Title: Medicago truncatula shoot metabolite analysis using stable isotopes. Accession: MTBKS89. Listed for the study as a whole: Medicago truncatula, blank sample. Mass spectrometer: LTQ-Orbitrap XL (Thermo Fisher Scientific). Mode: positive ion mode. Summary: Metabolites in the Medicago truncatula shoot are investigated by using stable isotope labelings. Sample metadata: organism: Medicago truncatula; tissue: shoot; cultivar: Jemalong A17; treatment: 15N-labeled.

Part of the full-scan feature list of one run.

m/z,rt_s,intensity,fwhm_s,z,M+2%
149.071,358,2.3e7,6,1,-
283.118,358,1.1e6,8,1,-
184.074,359,3.7e6,4,1,3
121.063,359,1.3e6,6,-,-
179.107,361,5.0e6,10,-,-
185.071,361,2.6e6,8,1,-
178.110,361,2.1e6,13,-,-
134.058,362,9.5e6,10,-,-
173.011,362,2.1e6,10,-,-
136.058,362,1.7e6,8,1,-
133.061,363,3.5e6,5,1,-
121.063,363,2.6e6,5,1,-
103.052,363,1.7e6,14,-,-
265.112,365,3.1e7,6,1,1
193.123,365,3.6e6,7,1,-
189.135,365,2.2e6,7,1,24
192.126,365,1.4e6,7,1,18
122.072,365,1.2e6,6,1,-
135.055,367,1.1e7,16,-,-
149.058,369,8.6e6,7,1,1
148.061,369,1.9e6,7,1,24
135.078,369,1.9e6,7,1,-
105.104,372,5.2e6,9,1,-
104.107,372,3.7e6,6,1,8
265.095,372,9.3e5,6,1,-
179.094,373,1.6e6,4,1,-
195.087,373,1.2e6,6,1,-
133.061,373,9.0e5,31,-,-
104.107,375,3.7e6,10,1,8
134.058,375,1.6e6,40,1,-
195.087,376,1.0e6,10,1,-
119.024,378,9.9e5,9,1,-
181.050,381,3.0e7,6,1,1
180.053,381,1.6e7,6,1,8
137.047,381,4.5e6,9,1,1
179.056,384,7.3e6,9,1,7
361.093,384,4.7e6,9,1,1
360.096,384,4.7e6,9,-,-
177.062,384,4.5e6,9,1,3
137.047,384,4.5e6,8,1,1
178.059,384,4.2e6,8,1,8
359.099,384,3.6e6,9,-,-
357.105,384,2.5e6,8,1,-
358.102,384,2.5e6,9,-,-
356.108,384,1.1e6,9,1,21
136.050,386,2.0e6,9,1,8
134.058,386,1.2e6,8,1,-
315.098,386,9.6e5,15,-,-
219.006,387,1.9e6,17,1,1
218.009,387,1.0e6,17,-,-
118.086,390,1.3e6,6,1,-
135.055,393,4.7e6,20,1,-
163.039,395,1.9e6,5,1,-
119.037,396,1.2e6,6,-,-
117.068,396,1.1e6,5,-,-
163.040,398,4.4e6,7,1,-
523.167,398,2.1e6,13,1,3
162.043,398,1.9e6,7,-,-
522.170,398,1.2e6,13,-,-
381.080,399,3.9e6,13,1,7
477.172,399,3.0e6,13,1,3
365.106,399,2.6e6,15,1,-
343.103,399,1.2e6,8,1,-
723.197,399,9.8e5,11,1,5
360.151,401,9.8e6,12,1,2
325.113,401,3.3e6,10,1,2
343.124,401,2.7e6,10,1,2
702.268,401,2.3e6,10,1,5
707.223,401,1.7e6,10,1,7
459.185,401,1.4e6,7,1,-
1044.385,401,1.3e6,8,1,17
685.241,401,1.3e6,8,1,-
388.182,401,1.0e6,10,1,-
361.148,401,9.0e5,13,1,-
476.175,401,8.6e5,13,-,-
117.068,403,4.9e6,7,1,-
135.078,403,2.9e6,7,1,-
162.089,404,1.2e6,8,1,-
302.145,406,2.9e6,7,1,-
285.118,406,2.0e6,7,1,-
323.074,406,1.5e6,7,-,-
123.065,406,1.1e6,9,-,-
307.100,406,1.1e6,9,1,-
419.166,406,8.9e5,7,1,-
138.055,408,4.7e6,7,1,-
139.052,408,1.2e6,5,-,-
135.055,410,3.4e6,27,-,-
315.129,410,1.9e6,8,1,-
153.076,410,1.4e6,5,-,-
337.111,410,1.1e6,8,1,-
353.085,410,1.1e6,8,1,-
332.156,410,1.0e6,7,1,-
138.055,413,8.8e7,9,1,2
139.052,413,2.2e7,9,1,-
139.058,413,6.2e6,6,1,1
138.055,414,8.4e7,8,1,2
139.052,414,2.1e7,6,1,-
275.103,414,5.3e6,6,1,7
276.100,414,2.7e6,6,1,2
330.140,421,1.3e6,9,1,-
175.108,421,1.2e6,5,1,20
242.087,422,1.3e6,16,1,-
192.064,422,1.2e6,9,1,-
247.043,422,1.2e6,18,1,-
263.017,422,1.0e6,18,1,9
176.105,423,3.4e6,7,1,8
175.108,423,3.1e6,4,1,106
145.099,423,1.6e6,6,-,-
193.071,425,4.1e6,6,1,-
233.064,425,3.2e6,6,1,-
228.108,425,2.0e6,6,-,-
249.037,425,1.8e6,6,-,-
459.103,425,1.0e6,6,-,-
144.102,428,6.5e7,7,1,3
145.099,428,2.3e7,7,1,-
287.197,428,1.1e7,6,1,13
288.194,428,7.9e6,6,1,3
316.161,428,3.4e6,7,1,-
242.124,428,3.2e6,6,1,-
225.097,428,3.2e6,7,1,-
299.134,428,3.2e6,7,1,-
137.081,428,2.2e6,7,1,-
321.116,428,1.8e6,7,1,-
337.090,428,1.2e6,7,1,19
247.079,428,1.2e6,7,-,-
263.053,428,9.6e5,7,-,-
144.102,429,5.3e7,4,1,3
145.099,429,1.9e7,6,1,-
205.082,429,1.2e7,6,1,1
302.135,429,4.5e6,6,1,-
206.079,429,4.0e6,6,-,-
145.105,429,4.0e6,7,1,-
146.093,429,3.9e6,7,-,-
160.072,429,2.7e6,6,-,-
340.124,429,2.4e6,6,1,-
202.083,429,1.9e6,6,1,22
170.056,429,1.7e6,6,-,-
141.047,429,1.5e6,4,-,-
163.060,429,1.2e6,7,-,-
193.048,429,1.2e6,6,-,-
256.082,429,1.1e6,7,-,-
503.209,429,1.0e6,6,-,-
140.050,429,9.2e5,4,-,-
221.056,429,9.1e5,6,-,-
282.101,429,8.9e5,6,-,-
145.099,431,8.0e6,7,-,-
119.083,431,3.0e6,4,-,-
149.084,431,1.4e6,6,-,-
353.156,431,8.8e5,6,-,-
131.084,432,1.5e6,6,-,-
130.086,432,8.7e5,6,-,-
119.083,435,1.7e7,6,1,-
332.134,435,1.4e6,11,1,12
333.132,435,1.2e6,11,1,-
118.086,438,2.3e6,6,1,43
138.055,444,1.2e6,22,-,-
158.118,450,2.4e6,13,-,-
158.118,462,2.6e6,15,1,-
145.099,462,1.1e6,21,-,-
144.102,463,3.1e6,13,1,-
145.099,465,1.0e6,12,-,-
144.102,473,2.9e6,10,-,-
135.055,473,1.2e6,9,-,-
144.102,477,2.5e6,5,-,-
135.055,477,1.2e6,15,-,-
144.102,480,2.3e6,7,-,-
158.118,482,1.9e6,21,-,-
119.083,492,9.4e5,14,-,-
119.083,498,1.0e6,25,1,-
135.055,501,1.0e6,12,-,-
135.055,514,9.7e5,39,-,-
158.118,579,1.0e6,15,-,-
146.093,594,9.4e5,6,1,28
302.135,596,1.4e6,9,1,-
146.093,598,2.5e6,5,1,11
141.047,598,1.3e6,9,-,-
158.118,599,1.3e7,5,1,-
254.124,599,1.9e6,7,1,-
140.050,599,1.3e6,7,1,-
159.121,599,1.2e6,7,-,-
259.079,599,1.2e6,7,1,-
237.097,599,1.0e6,7,1,-
311.083,599,8.7e5,7,-,-
205.082,601,2.1e6,7,-,-
316.161,601,1.0e6,7,1,-
205.082,614,6.6e6,24,1,6
206.079,614,4.5e6,24,1,-
162.076,639,8.6e5,10,1,-
256.139,640,9.4e5,19,1,2
239.113,642,1.1e6,15,1,2
261.095,642,9.6e5,17,1,2
205.082,651,1.2e7,12,1,5
206.079,651,8.6e6,12,1,1
226.129,676,2.0e6,30,-,-
332.134,676,9.9e5,13,1,13
333.131,676,8.6e5,11,1,-
231.084,681,5.2e6,15,1,1
226.129,681,2.9e6,10,1,1
209.102,681,2.5e6,13,1,2
436.171,681,2.4e6,11,2,-
332.123,681,2.1e6,11,2,-
439.179,681,1.8e6,11,1,2
228.076,681,1.6e6,15,2,-
163.060,683,1.6e6,11,1,14
163.060,689,1.0e6,10,-,-
314.181,699,1.6e6,10,1,-
291.105,699,1.6e6,12,1,2
286.150,699,1.5e6,10,1,1
221.092,719,1.5e6,12,1,36
312.129,721,9.8e5,10,1,-
133.099,725,1.4e7,11,1,1
132.102,725,2.6e6,13,1,34
133.099,727,1.9e7,6,1,-
132.102,727,3.7e6,9,1,34
133.099,731,1.3e7,11,1,1
132.102,731,3.5e6,7,1,36
317.083,740,2.3e6,9,-,-
316.584,740,1.7e6,9,1,-
133.099,745,3.1e6,6,-,-
183.078,745,2.2e6,9,1,-
133.099,753,1.6e7,9,1,-
443.190,753,2.8e6,10,1,2
132.102,754,2.7e6,9,1,37
133.099,756,1.0e7,7,1,1
132.102,756,2.8e6,10,1,1
328.124,760,8.2e6,20,1,2
333.080,760,3.6e6,20,1,2
311.098,760,2.7e6,11,1,2
293.087,760,2.3e6,20,1,2
275.076,760,1.6e6,20,1,2
356.156,760,9.5e5,9,1,-
273.090,763,1.2e6,7,1,-
270.155,771,1.3e6,16,1,1
253.128,771,1.3e6,18,1,2
275.110,771,1.2e6,16,1,2
324.091,781,2.2e6,8,-,-
323.592,781,1.2e6,10,1,3
221.092,803,3.1e6,9,1,32
203.082,803,9.5e5,9,1,32
282.155,809,9.2e5,13,1,-
306.101,811,1.2e7,8,1,4
289.126,825,2.1e6,9,1,-
267.144,825,1.7e6,10,1,-
287.111,825,9.5e5,9,1,-
245.100,828,3.5e6,7,1,2
464.202,828,3.4e6,7,2,-
353.147,828,2.8e6,9,2,-
242.091,828,2.1e6,11,2,-
223.118,828,2.0e6,9,1,1
240.145,828,1.2e6,7,1,-
163.060,828,1.1e6,7,1,-
467.211,828,1.1e6,7,1,-
575.258,828,1.0e6,7,2,-
347.127,832,1.2e6,10,1,-
342.141,834,8.6e5,10,1,32
328.197,840,2.2e6,10,1,1
305.121,840,1.2e6,10,1,-
319.137,864,9.8e5,11,1,-
298.186,866,9.5e5,11,1,-
253.129,866,9.3e5,9,1,4
308.134,877,1.1e6,8,1,-
166.086,893,9.3e6,5,-,-
319.137,895,8.6e5,19,1,-
167.083,896,1.0e8,9,1,-
166.086,898,5.2e7,9,1,19
121.078,898,1.2e7,8,1,-
120.081,898,6.7e6,6,1,16
167.084,899,9.5e7,9,1,-
565.263,899,1.3e6,8,1,4
120.081,901,5.3e6,8,1,20
167.087,901,1.1e6,5,1,36
323.088,901,9.3e5,11,1,12
121.078,902,6.3e6,8,1,-
461.179,902,2.0e6,9,1,2
167.088,902,1.6e6,14,1,25
460.182,902,1.1e6,9,-,-
312.129,905,2.1e6,10,1,2
317.085,905,1.0e6,10,1,-
355.151,907,1.1e6,8,1,39
200.092,913,1.4e6,6,1,6
167.084,914,1.6e6,8,-,-
201.089,914,1.0e6,9,1,-
320.109,924,9.2e5,8,1,5
355.151,926,1.9e6,9,1,36
356.148,926,9.3e5,9,1,13
221.115,932,3.9e6,9,1,1
220.118,932,3.1e6,9,1,12
392.102,932,1.1e6,7,1,3
283.144,939,3.6e6,9,1,1
282.147,939,1.1e6,9,1,53
221.079,946,9.2e5,10,1,-
259.116,950,1.4e6,8,1,-
256.107,950,1.3e6,8,2,-
374.170,950,8.7e5,8,-,-
135.102,962,4.5e6,5,1,1
314.181,963,1.8e7,8,1,1
342.213,963,1.1e7,11,1,1
319.137,963,1.1e7,9,1,1
297.155,963,2.4e6,8,1,2
159.078,963,1.5e6,13,1,-
168.055,963,1.2e6,8,2,-
392.101,965,1.4e7,8,1,4
332.134,971,1.3e6,9,1,-
326.145,987,2.2e6,8,1,-
353.145,987,9.4e5,17,1,-
342.176,1007,2.9e6,10,1,2
347.132,1007,2.0e6,10,1,-
326.145,1029,1.5e7,9,1,2
331.100,1029,5.1e6,9,1,2
634.257,1029,3.7e6,7,1,5
639.212,1029,2.5e6,7,1,-
354.176,1029,1.9e6,9,1,-
291.108,1029,1.9e6,9,1,-
328.092,1029,1.5e6,7,2,-
194.550,1029,1.4e6,11,2,-
231.050,1029,1.4e6,9,1,-
482.148,1029,8.8e5,7,2,-
356.156,1039,1.2e6,10,1,-
386.203,1044,1.5e6,8,1,-
351.113,1046,1.7e6,8,1,-
350.116,1046,1.2e6,9,1,24
573.266,1047,2.4e6,5,1,32
205.097,1050,9.3e7,8,1,36
188.071,1050,2.7e7,8,1,5
206.095,1050,2.6e7,8,1,16
409.188,1050,5.9e6,7,-,-
411.182,1050,4.5e6,7,1,15
410.185,1050,3.2e6,7,-,-
189.074,1050,3.1e6,8,1,2
412.180,1050,1.3e6,7,-,-
146.060,1050,9.3e5,8,1,-
189.068,1051,9.5e6,8,1,1
569.271,1051,6.6e6,7,1,33
570.267,1051,1.3e6,8,-,-
601.261,1052,8.6e5,7,1,34
382.208,1054,1.4e6,7,1,-
277.166,1061,8.3e6,9,1,1
326.145,1077,1.0e6,11,1,-
433.135,1082,2.4e6,9,1,2
307.177,1092,2.1e6,10,1,-
340.161,1094,2.8e6,8,1,1
345.116,1094,1.1e6,8,1,-
312.166,1102,2.2e6,8,1,-
317.121,1102,1.3e6,8,1,-
295.139,1102,1.2e6,8,1,-
400.182,1110,1.7e6,9,1,-
405.137,1110,1.7e6,9,1,-
428.213,1110,1.1e6,9,1,-
422.239,1112,1.5e6,9,1,-
236.045,1115,1.6e6,10,2,-
433.135,1117,5.4e7,8,1,3
887.245,1117,2.8e6,8,1,10
865.263,1117,2.5e6,6,1,11
478.193,1117,2.4e6,8,1,2
882.290,1117,1.2e6,6,1,-
455.117,1118,8.9e6,8,1,2
127.039,1118,1.6e6,8,1,-
772.289,1118,1.6e6,6,1,7
397.108,1118,1.3e6,8,2,-
755.262,1118,9.1e5,6,1,8
340.161,1120,1.7e7,8,1,1
662.288,1120,7.3e6,8,1,6
345.116,1120,3.9e6,10,1,1
667.244,1120,2.6e6,8,1,5
249.061,1120,1.8e6,8,1,-
368.192,1120,1.5e6,8,1,-
460.240,1122,8.8e5,8,1,-
439.218,1123,6.3e6,7,1,2
461.200,1123,1.0e6,7,1,-
456.245,1123,9.5e5,7,1,-
217.084,1127,1.0e6,9,1,-
277.166,1130,9.3e6,9,1,1
510.255,1149,8.7e5,9,1,-
364.124,1156,2.2e6,10,1,2
374.145,1160,1.4e6,8,1,-
307.176,1162,1.2e6,12,1,-
303.121,1168,1.3e6,10,1,-
302.124,1168,1.0e6,10,1,20
406.208,1170,2.2e6,8,1,-
227.128,1170,1.8e6,8,1,-
411.163,1170,1.2e6,8,1,-
430.229,1172,1.1e6,10,1,-
434.203,1176,1.1e6,8,1,-
437.145,1178,1.1e6,10,1,-
435.187,1178,1.1e6,14,1,-
307.093,1184,2.0e6,11,1,17
209.154,1186,8.1e6,9,1,1
406.244,1186,5.5e6,9,1,2
411.200,1186,2.1e6,9,1,-
227.165,1186,1.4e6,9,1,-
434.276,1186,1.1e6,9,1,-
389.218,1186,1.1e6,9,1,-
234.599,1186,1.0e6,9,2,-
340.161,1190,1.8e6,11,1,-
387.202,1192,9.2e6,8,1,1
225.149,1192,2.9e6,8,1,-
409.184,1192,1.7e6,8,1,1
207.138,1192,9.7e5,10,1,-
340.161,1213,1.1e6,11,1,-
607.130,1215,2.9e6,8,1,7
